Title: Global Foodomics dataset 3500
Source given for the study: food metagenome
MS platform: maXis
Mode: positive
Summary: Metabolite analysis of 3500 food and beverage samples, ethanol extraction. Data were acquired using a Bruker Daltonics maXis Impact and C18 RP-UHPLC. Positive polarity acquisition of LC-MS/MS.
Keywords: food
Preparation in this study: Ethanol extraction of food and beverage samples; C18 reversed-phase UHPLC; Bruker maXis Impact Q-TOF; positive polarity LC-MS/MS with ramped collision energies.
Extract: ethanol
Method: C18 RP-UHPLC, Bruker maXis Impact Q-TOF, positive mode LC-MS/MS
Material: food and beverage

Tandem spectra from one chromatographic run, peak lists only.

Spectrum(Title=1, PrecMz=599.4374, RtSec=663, mz_array=np.array([97.1031, 109.1034, 125.0981, 143.1108, 183.1770, 257.2141, 258.2185, 381.3055, 382.3054, 439.3844, 440.3882, 441.3924, 599.4351]), intensity_array=np.array([5, 7, 9, 9, 22, 71, 10, 20, 5, 100, 37, 6, 6]))

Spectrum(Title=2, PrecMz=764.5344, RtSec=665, mz_array=np.array([109.1023, 119.0860, 184.0750, 185.0783, 186.0797, 239.2411, 341.3080, 623.5073, 624.5147, 625.5185, 627.5424, 628.5429, 761.5819, 762.5170]), intensity_array=np.array([4, 4, 100, 15, 13, 5, 13, 81, 44, 11, 41, 12, 6, 5]))

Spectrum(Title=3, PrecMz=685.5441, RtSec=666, mz_array=np.array([105.0704, 383.3201, 384.3264, 386.3461, 387.3515, 401.3565, 407.3202, 429.2998, 597.4941, 647.3649, 683.4426, 683.4924, 683.9897, 685.5458]), intensity_array=np.array([4, 8, 11, 16, 4, 7, 8, 7, 9, 5, 8, 8, 4, 100]))

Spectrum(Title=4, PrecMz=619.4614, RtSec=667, mz_array=np.array([181.0853, 183.1757, 257.2142, 285.2465, 393.2650, 397.2991, 419.2786, 421.2940, 439.3828, 461.3663, 467.4165, 540.0093, 558.0262, 619.4603]), intensity_array=np.array([19, 5, 14, 8, 5, 7, 18, 5, 9, 8, 11, 13, 5, 100]))

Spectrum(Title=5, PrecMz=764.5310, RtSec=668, mz_array=np.array([184.0747, 185.0781, 186.0793, 239.2384, 313.2745, 341.3062, 354.2796, 385.2759, 621.4883, 623.5098, 624.5142, 625.5162, 627.5410, 628.5425]), intensity_array=np.array([49, 7, 6, 4, 7, 6, 4, 5, 4, 100, 45, 10, 19, 4]))

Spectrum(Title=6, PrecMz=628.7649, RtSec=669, mz_array=np.array([109.1019, 327.2555, 355.2878, 381.3052, 382.3079, 389.2531, 409.7682, 437.3625, 447.2957, 467.3104, 505.3448, 521.4540, 621.4180, 628.7648]), intensity_array=np.array([4, 7, 13, 9, 3, 5, 3, 3, 4, 3, 4, 3, 5, 100]))

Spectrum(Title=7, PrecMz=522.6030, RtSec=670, mz_array=np.array([270.3187, 520.5859, 522.6020]), intensity_array=np.array([3, 2, 100]))

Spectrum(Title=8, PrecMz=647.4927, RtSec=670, mz_array=np.array([293.2108, 294.2161, 295.2279, 321.2414, 327.2579, 355.2868, 356.2908, 381.3026, 419.2793, 559.4354, 560.4421, 561.4532, 645.4776, 647.4912]), intensity_array=np.array([13, 2, 3, 4, 4, 10, 3, 2, 7, 10, 4, 3, 3, 100]))

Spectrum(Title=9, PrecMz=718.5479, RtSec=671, mz_array=np.array([239.2425, 265.2551, 339.2894, 383.3192, 405.2993, 549.4178, 550.4180, 551.4210, 577.5231, 578.5283, 579.5308, 715.5208, 716.5161, 718.5396]), intensity_array=np.array([5, 6, 8, 11, 4, 69, 20, 4, 100, 39, 7, 7, 6, 5]))

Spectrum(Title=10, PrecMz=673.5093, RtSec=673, mz_array=np.array([245.1597, 273.1905, 289.1775, 293.2143, 319.2279, 355.2901, 381.2988, 419.2800, 451.3459, 473.3206, 585.4560, 671.4912, 673.5082]), intensity_array=np.array([3, 5, 4, 4, 4, 5, 4, 6, 3, 4, 6, 21, 100]))

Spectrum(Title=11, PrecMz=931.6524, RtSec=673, mz_array=np.array([115.0778, 175.1333, 186.1240, 447.2929, 505.3358, 563.3810, 621.4295, 679.4683, 680.4693, 737.5072, 795.5460, 796.5521, 853.5979, 931.6514]), intensity_array=np.array([2, 2, 3, 3, 2, 2, 3, 3, 2, 3, 4, 2, 2, 100]))

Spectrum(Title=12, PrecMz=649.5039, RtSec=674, mz_array=np.array([123.0572, 265.1784, 293.2110, 295.2285, 321.2465, 327.2552, 355.2840, 391.2449, 439.3862, 449.3299, 559.4393, 561.4542, 647.4911, 649.5067]), intensity_array=np.array([12, 5, 7, 4, 5, 6, 7, 4, 4, 10, 5, 5, 71, 100]))

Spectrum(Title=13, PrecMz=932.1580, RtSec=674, mz_array=np.array([175.1350, 233.1747, 389.2495, 447.3014, 505.3426, 563.3820, 621.4200, 679.4661, 737.5110, 738.5126, 795.5527, 854.6004, 930.6305, 932.1543]), intensity_array=np.array([2, 2, 2, 3, 3, 4, 3, 3, 3, 2, 3, 2, 20, 100]))

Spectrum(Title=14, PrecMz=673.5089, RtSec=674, mz_array=np.array([135.1190, 293.2121, 319.2253, 320.2307, 321.2385, 353.2750, 355.2888, 381.2989, 409.3359, 478.3361, 585.4484, 586.4584, 671.4886, 673.5072]), intensity_array=np.array([2, 4, 8, 3, 5, 3, 5, 5, 3, 4, 6, 3, 10, 100]))

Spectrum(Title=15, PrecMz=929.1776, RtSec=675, mz_array=np.array([99.0821, 175.1347, 184.0755, 186.1268, 215.1492, 233.1761, 389.2505, 505.3390, 533.3304, 563.3864, 621.4252, 679.4551, 737.5106, 795.5488]), intensity_array=np.array([65, 100, 100, 71, 57, 61, 53, 64, 52, 74, 61, 75, 61, 83]))

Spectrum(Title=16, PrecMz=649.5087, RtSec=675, mz_array=np.array([183.1780, 209.1187, 211.1327, 265.1781, 427.3462, 428.3528, 439.3827, 440.3876, 447.3129, 449.3289, 450.3316, 461.3654, 647.4928, 649.5084]), intensity_array=np.array([4, 2, 5, 2, 8, 2, 7, 2, 2, 14, 4, 4, 30, 100]))

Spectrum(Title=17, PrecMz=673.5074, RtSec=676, mz_array=np.array([293.2085, 319.2255, 321.2444, 355.2875, 356.2938, 381.3019, 391.2505, 445.2950, 446.3011, 565.4884, 585.4562, 586.4661, 671.5007, 673.5088]), intensity_array=np.array([3, 13, 4, 5, 4, 3, 3, 6, 2, 2, 9, 4, 4, 100]))

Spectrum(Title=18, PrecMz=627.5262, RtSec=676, mz_array=np.array([135.1176, 153.1270, 183.1753, 227.1656, 257.2131, 389.2523, 409.3348, 410.3406, 411.3479, 427.3461, 428.3476, 439.3829, 440.3866, 505.3383]), intensity_array=np.array([13, 14, 23, 13, 20, 11, 100, 29, 10, 22, 7, 82, 28, 7]))

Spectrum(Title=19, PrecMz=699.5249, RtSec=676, mz_array=np.array([293.2139, 407.3185, 409.3232, 419.2776, 421.2956, 439.3734, 611.4791, 612.4695, 613.4863, 697.5195, 699.5226]), intensity_array=np.array([8, 6, 4, 5, 3, 3, 7, 4, 4, 9, 100]))

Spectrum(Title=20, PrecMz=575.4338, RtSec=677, mz_array=np.array([155.1463, 271.1913, 293.1736, 299.2225, 355.2882, 437.3721, 438.3698, 439.3778, 459.3473, 575.4348]), intensity_array=np.array([5, 9, 10, 9, 5, 23, 9, 8, 8, 100]))

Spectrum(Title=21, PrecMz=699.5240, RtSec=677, mz_array=np.array([293.2147, 317.2109, 408.3193, 419.2778, 611.4855, 645.3776, 646.3831, 697.5037, 699.5229]), intensity_array=np.array([5, 5, 5, 5, 7, 11, 9, 10, 100]))

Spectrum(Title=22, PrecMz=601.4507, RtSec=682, mz_array=np.array([155.1456, 263.2390, 299.2233, 321.2082, 407.3242, 408.3269, 429.3014, 491.4189, 492.4240, 513.3878, 599.4340, 601.4481]), intensity_array=np.array([3, 3, 15, 6, 7, 3, 5, 9, 4, 4, 3, 100]))

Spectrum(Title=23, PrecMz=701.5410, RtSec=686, mz_array=np.array([291.1933, 293.2058, 319.2276, 417.2575, 419.2814, 535.4366, 536.4470, 611.4754, 699.5265, 701.5377]), intensity_array=np.array([5, 4, 6, 4, 4, 13, 4, 5, 93, 100]))

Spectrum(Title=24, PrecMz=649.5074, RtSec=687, mz_array=np.array([183.1755, 211.1308, 257.2141, 265.1811, 383.3168, 389.2542, 439.3817, 440.3849, 447.3057, 449.3281, 450.3339, 461.3660, 647.4931, 649.5068]), intensity_array=np.array([4, 6, 9, 5, 4, 3, 9, 3, 3, 17, 5, 5, 49, 100]))

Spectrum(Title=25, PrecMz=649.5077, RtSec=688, mz_array=np.array([183.1762, 211.1309, 257.2133, 265.1813, 383.3200, 439.3828, 440.3846, 447.3122, 449.3281, 450.3321, 461.3642, 503.3752, 647.4921, 649.5060]), intensity_array=np.array([5, 8, 14, 15, 6, 9, 4, 7, 18, 5, 5, 6, 70, 100]))

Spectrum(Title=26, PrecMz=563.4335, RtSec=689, mz_array=np.array([99.0825, 127.1117, 264.2708, 271.1930, 282.2801, 285.2103, 299.2252, 369.3084, 397.3345, 425.3634, 453.3976, 561.3984, 561.4521, 563.4352]), intensity_array=np.array([5, 5, 6, 8, 5, 5, 9, 5, 5, 10, 7, 6, 15, 100]))

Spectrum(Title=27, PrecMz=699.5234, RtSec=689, mz_array=np.array([289.1766, 291.1954, 317.2123, 318.2196, 319.2274, 383.3206, 409.3332, 410.3326, 443.2842, 445.2902, 561.4497, 611.4663, 613.4620, 699.5237]), intensity_array=np.array([3, 7, 13, 2, 4, 4, 5, 3, 5, 2, 3, 5, 2, 100]))

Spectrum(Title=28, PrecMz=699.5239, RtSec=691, mz_array=np.array([291.1949, 293.2124, 317.2114, 318.2184, 319.2281, 383.3203, 405.3082, 443.2820, 445.2943, 573.4902, 611.4714, 612.4805, 613.4824, 699.5239]), intensity_array=np.array([3, 2, 12, 3, 3, 8, 2, 5, 3, 2, 7, 3, 4, 100]))

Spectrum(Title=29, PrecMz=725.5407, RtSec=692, mz_array=np.array([317.2077, 318.2131, 319.2202, 405.2975, 409.3364, 443.2802, 445.2934, 587.4670, 637.4865, 638.4857, 639.5020, 685.4388, 723.5345, 725.5423]), intensity_array=np.array([16, 5, 4, 2, 6, 9, 4, 3, 6, 2, 5, 4, 3, 100]))

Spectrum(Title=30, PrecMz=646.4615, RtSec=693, mz_array=np.array([143.1082, 183.1004, 183.1759, 211.2065, 257.2124, 285.2445, 381.3021, 409.3373, 421.2961, 449.3284, 467.4130, 468.4196, 489.3971, 543.4407]), intensity_array=np.array([8, 23, 10, 11, 43, 35, 11, 9, 42, 24, 100, 23, 18, 7]))

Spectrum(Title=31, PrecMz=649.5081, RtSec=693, mz_array=np.array([183.1013, 183.1768, 257.2152, 285.2457, 286.2505, 421.2968, 422.3027, 449.3279, 450.3337, 467.4161, 468.4150, 489.3955, 647.4913, 649.5081]), intensity_array=np.array([6, 2, 8, 6, 2, 11, 2, 5, 2, 8, 3, 6, 6, 100]))

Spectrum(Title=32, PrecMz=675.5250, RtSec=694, mz_array=np.array([132.1046, 293.2120, 321.2444, 355.2904, 383.3210, 384.3252, 419.2781, 447.3156, 531.4020, 559.4370, 560.4430, 587.4711, 673.5090, 675.5235]), intensity_array=np.array([2, 8, 5, 4, 6, 2, 3, 7, 2, 7, 3, 3, 27, 100]))

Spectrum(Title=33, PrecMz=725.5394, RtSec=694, mz_array=np.array([184.0787, 261.2243, 317.2122, 318.2135, 319.2265, 409.3358, 443.2797, 445.3033, 446.2931, 638.4901, 639.4990, 685.4398, 723.5391, 725.5388]), intensity_array=np.array([4, 4, 18, 4, 6, 12, 8, 7, 5, 5, 5, 5, 5, 100]))

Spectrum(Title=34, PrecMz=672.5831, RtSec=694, mz_array=np.array([211.2074, 263.1605, 291.1927, 293.2111, 321.2428, 322.2433, 355.2873, 369.3105, 383.3207, 409.3328, 425.3377, 447.3117, 537.4513, 559.4379]), intensity_array=np.array([25, 23, 35, 72, 67, 25, 53, 23, 100, 24, 23, 68, 38, 50]))

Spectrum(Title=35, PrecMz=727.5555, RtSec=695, mz_array=np.array([184.0748, 317.2126, 318.2209, 319.2308, 409.3454, 445.2934, 563.4382, 637.4870, 639.5006, 685.4448, 725.1514, 725.4465, 725.5402, 727.5562]), intensity_array=np.array([4, 13, 4, 12, 5, 5, 5, 5, 5, 8, 5, 6, 93, 100]))

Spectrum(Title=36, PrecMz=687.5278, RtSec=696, mz_array=np.array([123.1160, 291.1978, 309.2107, 319.2259, 355.2945, 369.3043, 383.3155, 601.4762, 685.4449, 685.5179, 687.5262]), intensity_array=np.array([6, 7, 13, 6, 6, 8, 6, 6, 15, 8, 100]))

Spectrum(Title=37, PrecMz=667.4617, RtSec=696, mz_array=np.array([175.1324, 355.2863, 380.2505, 383.3204, 389.2552, 425.3195, 438.2891, 447.3008, 525.3616, 547.4778, 565.4825, 621.4304, 664.5216, 667.4591]), intensity_array=np.array([3, 9, 3, 6, 3, 4, 3, 5, 3, 3, 3, 3, 2, 100]))

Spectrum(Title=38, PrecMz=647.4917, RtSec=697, mz_array=np.array([141.0921, 181.0846, 264.2704, 311.2260, 339.2581, 397.3040, 419.2815, 421.2919, 447.3125, 467.4150, 468.4196, 489.3959, 490.4067, 647.4903]), intensity_array=np.array([3, 18, 2, 3, 2, 4, 11, 2, 9, 9, 4, 6, 3, 100]))

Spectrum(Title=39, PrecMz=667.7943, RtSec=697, mz_array=np.array([186.1254, 355.2887, 383.3144, 397.3014, 409.2675, 425.3206, 447.2968, 467.3075, 505.3448, 563.3823, 565.4836, 664.5235, 665.5303, 667.7952]), intensity_array=np.array([2, 5, 3, 4, 3, 2, 2, 3, 5, 3, 5, 3, 2, 100]))

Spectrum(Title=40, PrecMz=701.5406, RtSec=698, mz_array=np.array([293.2105, 317.2155, 319.2267, 321.2437, 381.3090, 383.3116, 409.3343, 419.2799, 447.3117, 613.4860, 614.4971, 698.9560, 699.5253, 701.5403]), intensity_array=np.array([9, 1, 3, 4, 2, 2, 5, 5, 2, 6, 3, 1, 20, 100]))

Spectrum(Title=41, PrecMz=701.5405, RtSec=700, mz_array=np.array([293.2105, 294.2139, 319.2278, 321.2472, 381.2982, 409.3366, 419.2801, 420.2838, 557.4238, 591.5033, 613.4857, 614.4846, 699.5250, 701.5385]), intensity_array=np.array([13, 3, 2, 2, 2, 3, 8, 3, 2, 2, 5, 2, 8, 100]))

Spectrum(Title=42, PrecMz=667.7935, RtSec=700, mz_array=np.array([117.0926, 381.3025, 383.3160, 389.2535, 397.2967, 409.2723, 438.2938, 447.2960, 467.3144, 467.8160, 505.3359, 565.4910, 621.4170, 667.7939]), intensity_array=np.array([3, 3, 5, 3, 5, 3, 6, 3, 2, 2, 2, 4, 3, 100]))

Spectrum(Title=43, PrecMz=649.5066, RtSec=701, mz_array=np.array([257.2127, 264.2706, 265.2774, 282.2823, 285.2401, 393.2647, 421.2976, 517.4277, 578.4538, 579.4516, 647.4514, 647.4965, 647.7670, 649.5049]), intensity_array=np.array([13, 21, 8, 5, 4, 10, 7, 10, 10, 6, 7, 18, 4, 100]))

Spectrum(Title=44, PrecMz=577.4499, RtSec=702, mz_array=np.array([127.1124, 155.1438, 183.1761, 355.2891, 356.2928, 377.2688, 383.3199, 384.3217, 405.3032, 411.3504, 412.3559, 433.3337, 434.3359, 577.4499]), intensity_array=np.array([4, 5, 4, 15, 4, 7, 15, 4, 7, 15, 5, 8, 2, 100]))

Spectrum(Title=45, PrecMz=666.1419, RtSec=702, mz_array=np.array([313.1994, 351.7291, 380.2499, 389.2592, 409.7680, 447.2944, 467.3226, 487.3210, 505.3411, 525.3522, 563.3753, 583.3980, 621.4222, 663.5181]), intensity_array=np.array([43, 46, 45, 55, 47, 71, 84, 48, 100, 43, 49, 47, 55, 46]))

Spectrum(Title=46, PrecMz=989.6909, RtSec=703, mz_array=np.array([87.0474, 117.0924, 157.1267, 175.1365, 186.1245, 621.4325, 679.4606, 737.5128, 738.5029, 795.5527, 853.5963, 911.6331, 987.7274, 989.6928]), intensity_array=np.array([2, 5, 2, 3, 2, 3, 3, 2, 2, 4, 2, 2, 3, 100]))

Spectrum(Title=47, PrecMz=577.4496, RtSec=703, mz_array=np.array([127.1133, 155.1439, 183.1760, 355.2882, 356.2896, 377.2705, 383.3195, 384.3234, 405.3010, 411.3503, 412.3567, 433.3330, 439.3828, 577.4493]), intensity_array=np.array([6, 5, 5, 13, 3, 6, 11, 4, 6, 14, 3, 6, 3, 100]))

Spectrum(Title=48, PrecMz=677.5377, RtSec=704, mz_array=np.array([123.0560, 293.2112, 321.2397, 383.3177, 409.3373, 449.3307, 587.4684, 589.4882, 675.5229, 677.5385]), intensity_array=np.array([13, 5, 8, 5, 6, 4, 6, 6, 85, 100]))

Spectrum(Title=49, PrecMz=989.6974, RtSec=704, mz_array=np.array([99.0832, 117.0907, 157.1085, 157.1238, 186.1270, 447.3087, 505.3430, 563.3831, 621.4185, 679.4684, 737.5073, 795.5638, 987.7061, 989.6947]), intensity_array=np.array([3, 2, 2, 3, 2, 2, 3, 3, 3, 2, 3, 2, 2, 100]))

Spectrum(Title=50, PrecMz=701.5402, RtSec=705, mz_array=np.array([293.2136, 319.2268, 320.2283, 381.3096, 383.3186, 384.3247, 409.3363, 445.2949, 592.5161, 613.4889, 614.4907, 615.4901, 699.5177, 701.5388]), intensity_array=np.array([5, 12, 2, 2, 5, 2, 6, 6, 2, 5, 2, 2, 3, 100]))

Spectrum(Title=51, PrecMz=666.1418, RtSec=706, mz_array=np.array([380.2509, 389.2527, 409.2755, 447.2939, 495.2667, 496.3344, 496.8320, 505.3300, 551.3254, 563.3821, 607.4007, 621.4322, 663.4558, 664.5703]), intensity_array=np.array([57, 49, 41, 47, 100, 40, 42, 40, 58, 57, 46, 55, 57, 60]))

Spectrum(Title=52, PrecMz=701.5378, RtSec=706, mz_array=np.array([293.2112, 319.2259, 320.2301, 381.3027, 383.3225, 384.3227, 409.3319, 419.2781, 445.2983, 446.3041, 613.4862, 614.4938, 615.4999, 701.5406]), intensity_array=np.array([4, 19, 4, 2, 7, 2, 2, 2, 7, 2, 8, 3, 2, 100]))

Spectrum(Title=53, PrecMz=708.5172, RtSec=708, mz_array=np.array([439.2094, 495.2711, 496.2726, 551.3353, 552.3372, 553.3363, 607.3979, 608.4012, 609.4062, 663.4589, 664.4637, 665.4669, 705.5605, 708.5148]), intensity_array=np.array([8, 72, 24, 100, 33, 7, 98, 47, 10, 93, 54, 10, 6, 5]))

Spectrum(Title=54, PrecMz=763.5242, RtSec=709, mz_array=np.array([101.0720, 102.0754, 184.0752, 185.0785, 623.5095, 624.5185, 760.5900]), intensity_array=np.array([100, 6, 49, 7, 11, 7, 4]))

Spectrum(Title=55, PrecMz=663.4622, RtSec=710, mz_array=np.array([383.1483, 439.2068, 440.2178, 495.2708, 496.2764, 497.2733, 551.3348, 552.3353, 553.3434, 607.4003, 608.3972, 663.4622]), intensity_array=np.array([7, 28, 4, 100, 26, 5, 63, 28, 5, 37, 15, 15]))

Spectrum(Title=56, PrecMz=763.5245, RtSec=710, mz_array=np.array([101.0712, 184.0754, 185.0783, 186.0796, 623.5163, 624.5215, 627.5391, 760.5847]), intensity_array=np.array([100, 92, 23, 11, 23, 14, 4, 7]))

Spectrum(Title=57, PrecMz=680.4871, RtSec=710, mz_array=np.array([123.0567, 383.3188, 407.3242, 495.2714, 496.2781, 551.3347, 552.3399, 607.3950, 608.4068, 663.4636, 664.4677, 677.4089, 677.5394, 678.5429]), intensity_array=np.array([23, 20, 16, 71, 29, 100, 29, 86, 37, 60, 30, 16, 81, 46]))

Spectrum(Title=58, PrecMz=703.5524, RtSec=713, mz_array=np.array([293.2098, 319.2269, 321.2433, 383.3196, 384.3232, 445.2953, 447.3101, 613.4849, 615.5017, 701.5370, 703.5528]), intensity_array=np.array([4, 10, 5, 7, 3, 5, 4, 5, 4, 70, 100]))

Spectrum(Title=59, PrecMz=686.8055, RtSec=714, mz_array=np.array([215.1464, 389.2692, 397.3315, 409.2763, 438.2933, 447.3141, 496.3302, 525.3474, 525.8563, 554.3854, 563.3767, 679.4683, 683.4448, 686.8068]), intensity_array=np.array([4, 3, 3, 3, 3, 4, 4, 4, 3, 3, 3, 3, 3, 100]))

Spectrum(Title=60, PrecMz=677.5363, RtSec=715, mz_array=np.array([209.1158, 293.2123, 447.3121, 449.3240, 467.4122, 475.3418, 675.5232, 677.5383]), intensity_array=np.array([11, 5, 10, 8, 7, 4, 100, 100]))

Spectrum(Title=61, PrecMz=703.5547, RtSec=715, mz_array=np.array([293.2108, 319.2285, 445.3022, 613.4858, 615.5062, 701.5396, 703.5544]), intensity_array=np.array([7, 8, 4, 6, 5, 85, 100]))

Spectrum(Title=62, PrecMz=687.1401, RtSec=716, mz_array=np.array([380.2509, 389.2510, 409.2676, 409.7713, 438.2891, 447.2916, 467.3129, 496.3331, 563.3851, 601.4901, 671.1265, 679.4792, 685.4456, 687.1428]), intensity_array=np.array([2, 3, 2, 2, 4, 3, 3, 2, 2, 2, 2, 4, 15, 100]))

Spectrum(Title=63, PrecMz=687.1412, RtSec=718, mz_array=np.array([351.2299, 380.2490, 389.2500, 409.2688, 409.7657, 438.2924, 438.7941, 447.3001, 467.3110, 496.3322, 505.3395, 616.5074, 685.4415, 687.1416]), intensity_array=np.array([2, 2, 2, 5, 2, 3, 2, 2, 3, 3, 3, 2, 10, 100]))

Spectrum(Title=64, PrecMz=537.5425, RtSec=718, mz_array=np.array([281.2972, 282.2816, 283.2841, 299.3084, 300.3104]), intensity_array=np.array([14, 100, 21, 20, 5]))

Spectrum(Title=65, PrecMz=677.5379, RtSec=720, mz_array=np.array([183.1764, 257.2141, 265.1790, 293.2102, 399.3137, 421.2972, 449.3256, 467.3157, 475.3427, 477.3593, 495.4429, 517.4304, 675.5213, 677.5370]), intensity_array=np.array([3, 3, 3, 3, 3, 8, 3, 3, 4, 6, 4, 3, 46, 100]))

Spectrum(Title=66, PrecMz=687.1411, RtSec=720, mz_array=np.array([380.2479, 409.2697, 438.2984, 447.3007, 467.3090, 496.3447, 505.3356, 525.3576, 563.3817, 615.5085, 616.4992, 679.4635, 685.4417, 687.1393]), intensity_array=np.array([3, 2, 4, 2, 3, 2, 2, 3, 2, 3, 2, 2, 10, 100]))

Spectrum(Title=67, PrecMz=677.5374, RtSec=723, mz_array=np.array([211.1313, 237.1488, 257.2135, 285.2456, 409.2661, 438.2875, 449.3231, 467.4138, 468.4136, 475.3408, 477.3622, 489.3946, 675.5199, 677.5365]), intensity_array=np.array([4, 3, 8, 3, 2, 2, 9, 8, 3, 3, 6, 5, 24, 100]))

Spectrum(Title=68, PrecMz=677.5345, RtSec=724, mz_array=np.array([209.1167, 211.1312, 257.2154, 380.2504, 438.2898, 447.3083, 449.3351, 467.4072, 468.4128, 475.3420, 489.3937, 496.3336, 675.5215, 677.5340]), intensity_array=np.array([18, 8, 10, 9, 8, 18, 8, 18, 6, 8, 9, 7, 100, 91]))

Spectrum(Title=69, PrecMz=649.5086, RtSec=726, mz_array=np.array([127.0378, 211.2091, 265.1808, 327.2507, 355.2857, 393.2638, 421.2950, 523.4783, 524.4775, 545.4579, 546.4684, 647.4758, 649.5085]), intensity_array=np.array([4, 4, 4, 6, 6, 14, 6, 17, 10, 18, 8, 4, 100]))

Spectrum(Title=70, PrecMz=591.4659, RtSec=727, mz_array=np.array([264.2716, 313.2411, 349.2360, 481.4250, 482.4235, 588.5386, 589.4783, 589.5380, 591.4667]), intensity_array=np.array([7, 9, 6, 9, 6, 36, 24, 22, 100]))

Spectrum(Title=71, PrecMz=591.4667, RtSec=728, mz_array=np.array([299.2204, 313.2411, 313.2725, 327.2545, 369.3116, 383.3213, 481.4294, 482.4398, 503.4109, 588.5394, 589.3831, 589.4982, 589.5388, 591.4655]), intensity_array=np.array([3, 6, 4, 11, 5, 4, 9, 5, 8, 20, 4, 8, 13, 100]))

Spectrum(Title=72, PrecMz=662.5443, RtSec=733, mz_array=np.array([183.1779, 383.3162, 405.3001, 411.3452, 433.3225, 439.3860, 440.3795, 461.3603, 462.3632, 467.4138, 495.4441, 496.4460, 517.4274, 662.5458]), intensity_array=np.array([8, 6, 7, 13, 6, 27, 8, 23, 10, 11, 8, 8, 9, 100]))

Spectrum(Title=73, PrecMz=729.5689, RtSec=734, mz_array=np.array([184.0746, 293.2114, 319.2277, 321.2409, 322.2441, 409.3351, 447.3122, 613.4865, 641.5106, 642.5226, 661.5485, 685.4396, 727.5523, 729.5694]), intensity_array=np.array([4, 4, 4, 10, 3, 7, 8, 3, 6, 4, 7, 3, 6, 100]))

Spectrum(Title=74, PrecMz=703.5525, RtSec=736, mz_array=np.array([293.2117, 321.2423, 322.2453, 383.3173, 409.3356, 411.3494, 419.2826, 447.3065, 449.3308, 525.3469, 615.5034, 616.4953, 701.5403, 703.5526]), intensity_array=np.array([7, 10, 3, 5, 2, 3, 2, 3, 2, 2, 6, 2, 2, 100]))

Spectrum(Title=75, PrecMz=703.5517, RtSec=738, mz_array=np.array([293.2101, 321.2414, 323.2544, 383.3187, 409.2701, 411.3456, 438.2920, 447.3112, 505.3383, 577.5205, 615.4995, 616.5168, 617.5180, 703.5534]), intensity_array=np.array([3, 15, 3, 9, 3, 3, 3, 6, 4, 3, 8, 3, 4, 100]))

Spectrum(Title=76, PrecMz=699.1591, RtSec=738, mz_array=np.array([233.1750, 321.2421, 383.3197, 384.3232, 409.2697, 411.3499, 438.2950, 447.3123, 458.8031, 496.3363, 496.8455, 593.5222, 594.5189, 615.4924]), intensity_array=np.array([27, 100, 89, 26, 36, 33, 34, 80, 30, 48, 27, 27, 33, 38]))

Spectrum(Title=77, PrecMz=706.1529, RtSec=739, mz_array=np.array([123.0558, 186.1264, 321.2470, 323.2605, 383.3166, 409.3328, 438.2864, 447.3014, 496.3353, 525.3455, 679.4683, 703.5543, 704.5587, 706.1534]), intensity_array=np.array([7, 4, 5, 3, 4, 4, 4, 4, 3, 5, 4, 25, 16, 100]))

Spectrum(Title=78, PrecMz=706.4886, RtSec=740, mz_array=np.array([123.0553, 313.1964, 389.2523, 409.2730, 409.3304, 409.7866, 411.3479, 447.2914, 467.8213, 525.3525, 525.8588, 703.5497, 704.5547, 706.4872]), intensity_array=np.array([6, 2, 4, 4, 6, 2, 3, 3, 2, 3, 3, 12, 9, 100]))

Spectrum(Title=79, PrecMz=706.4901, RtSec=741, mz_array=np.array([123.0556, 175.1363, 351.2318, 409.3353, 411.3523, 438.2901, 467.3078, 516.3516, 680.4720, 703.5568, 704.5616, 706.4895]), intensity_array=np.array([6, 3, 3, 5, 4, 3, 6, 2, 2, 7, 5, 100]))

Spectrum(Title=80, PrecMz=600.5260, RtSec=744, mz_array=np.array([109.1032, 183.1784, 327.2552, 355.2873, 356.2927, 377.2689, 383.3176, 405.3024, 411.3440, 412.3426, 439.3786, 467.4137, 468.4100]), intensity_array=np.array([11, 13, 37, 73, 14, 12, 100, 13, 21, 10, 35, 84, 19]))

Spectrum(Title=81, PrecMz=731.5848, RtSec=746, mz_array=np.array([184.0729, 319.2244, 321.2421, 323.2496, 409.3312, 411.3519, 431.3117, 475.3403, 621.5452, 643.5212, 706.4843, 727.9720, 729.5699, 731.5825]), intensity_array=np.array([4, 6, 4, 3, 3, 4, 3, 3, 2, 6, 3, 2, 49, 100]))

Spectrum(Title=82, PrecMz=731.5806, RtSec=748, mz_array=np.array([319.2263, 321.2415, 323.2586, 411.3481, 431.3156, 449.3308, 475.3438, 641.5097, 643.5393, 729.5670, 731.5845]), intensity_array=np.array([7, 4, 5, 4, 5, 3, 3, 3, 3, 62, 100]))

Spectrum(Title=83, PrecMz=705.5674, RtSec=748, mz_array=np.array([211.1305, 237.1489, 447.2968, 449.3297, 467.4093, 505.3395, 563.3718, 703.5510, 705.5662]), intensity_array=np.array([4, 5, 9, 7, 6, 7, 5, 50, 100]))

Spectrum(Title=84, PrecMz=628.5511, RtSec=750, mz_array=np.array([183.1761, 327.2539, 349.2337, 355.2884, 409.3328, 410.3498, 431.3147, 521.4587, 543.4464]), intensity_array=np.array([22, 67, 22, 21, 61, 22, 28, 100, 36]))

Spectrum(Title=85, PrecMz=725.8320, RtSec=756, mz_array=np.array([186.1196, 411.3510, 438.2827, 438.7875, 447.2991, 467.3148, 467.8219, 495.8401, 525.3568, 564.3860, 657.5046, 658.5032, 661.5468, 725.8332]), intensity_array=np.array([4, 3, 6, 3, 4, 5, 4, 3, 3, 4, 12, 4, 3, 100]))

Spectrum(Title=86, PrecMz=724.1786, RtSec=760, mz_array=np.array([117.0918, 157.1188, 380.2530, 409.2717, 409.3328, 438.2867, 447.2890, 467.3084, 496.3327, 505.3367, 506.3435, 612.4277, 679.4548, 720.5922]), intensity_array=np.array([71, 83, 91, 72, 76, 87, 86, 94, 85, 74, 100, 64, 80, 89]))

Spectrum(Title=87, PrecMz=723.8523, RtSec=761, mz_array=np.array([117.0915, 175.1316, 380.2449, 409.2739, 438.2846, 447.2988, 467.3026, 496.3282, 496.8360, 525.3575, 563.3763, 621.4241, 685.4384, 720.5798]), intensity_array=np.array([47, 46, 49, 63, 78, 49, 93, 58, 56, 60, 78, 59, 55, 100]))

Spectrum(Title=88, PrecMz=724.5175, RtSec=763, mz_array=np.array([117.0892, 157.1243, 371.2484, 467.3153, 525.3430, 526.3572, 554.3695, 622.4320, 679.4624, 685.4403, 721.4772]), intensity_array=np.array([84, 65, 88, 68, 100, 91, 100, 78, 100, 82, 76]))

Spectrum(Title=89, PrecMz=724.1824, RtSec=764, mz_array=np.array([175.1353, 342.2292, 380.7504, 389.2522, 409.2709, 438.2879, 447.2892, 467.3128, 467.8148, 496.3388, 525.3516, 583.3791, 679.4607, 685.4640]), intensity_array=np.array([57, 61, 77, 100, 81, 94, 79, 90, 55, 52, 58, 68, 58, 63]))

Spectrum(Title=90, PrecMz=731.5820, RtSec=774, mz_array=np.array([184.0746, 321.2393, 729.5652, 731.5817]), intensity_array=np.array([5, 7, 17, 100]))

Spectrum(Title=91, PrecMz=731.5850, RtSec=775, mz_array=np.array([321.2433, 323.2502, 381.3028, 411.3445, 439.3813, 447.3087, 503.3697, 589.4719, 729.5670, 731.5820]), intensity_array=np.array([10, 3, 3, 5, 3, 4, 3, 2, 18, 100]))
